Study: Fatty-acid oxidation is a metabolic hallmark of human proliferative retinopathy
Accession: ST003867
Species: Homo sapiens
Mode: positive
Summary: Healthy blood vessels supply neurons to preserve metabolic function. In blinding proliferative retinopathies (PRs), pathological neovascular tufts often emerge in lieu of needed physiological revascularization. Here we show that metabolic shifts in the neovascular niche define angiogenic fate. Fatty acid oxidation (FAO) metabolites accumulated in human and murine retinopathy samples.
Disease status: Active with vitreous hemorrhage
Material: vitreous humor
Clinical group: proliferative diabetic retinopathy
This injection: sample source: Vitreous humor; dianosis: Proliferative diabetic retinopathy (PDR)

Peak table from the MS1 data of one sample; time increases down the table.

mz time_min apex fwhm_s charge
181.072 5.35 6.6e5 5 1
159.030 5.35 3.6e5 13 -
138.091 5.35 1.5e5 8 -
181.053 5.36 1.1e6 2 -
203.035 5.36 5.6e5 2 -
196.094 5.36 2.1e5 5 -
245.074 5.36 1.8e5 8 -
141.959 5.38 1.2e6 9 -
209.165 5.38 8.9e5 2 -
505.389 5.39 1.2e5 4 2
152.070 5.40 1.2e6 2 -
100.112 5.40 3.5e5 4 -
260.053 5.40 1.4e5 6 -
249.157 5.41 9.5e5 4 1
210.168 5.41 1.4e5 5 -
272.233 5.41 1.4e5 4 -
168.065 5.41 1.3e5 12 -
227.565 5.41 1.3e5 4 -
228.173 5.41 4.8e5 5 1
776.559 5.41 3.0e5 4 1
365.105 5.41 2.2e5 17 1
226.111 5.41 1.9e5 5 -
207.072 5.41 1.3e5 8 -
163.042 5.42 8.6e5 6 1
752.559 5.42 7.2e5 3 1
522.597 5.42 5.5e5 4 1
312.130 5.42 4.3e5 5 1
334.112 5.42 3.5e5 3 1
180.088 5.42 2.6e5 5 -
133.032 5.42 1.7e5 5 -
774.542 5.42 1.5e5 4 1
265.131 5.42 1.1e5 6 -
204.087 5.43 7.0e5 12 1
750.543 5.43 3.4e5 7 1
748.527 5.43 2.4e5 3 1
364.121 5.43 1.3e5 3 -
98.512 5.44 1.4e6 2 -
172.956 5.44 1.1e6 2 -
138.995 5.44 7.9e5 2 -
113.964 5.44 6.2e5 4 -
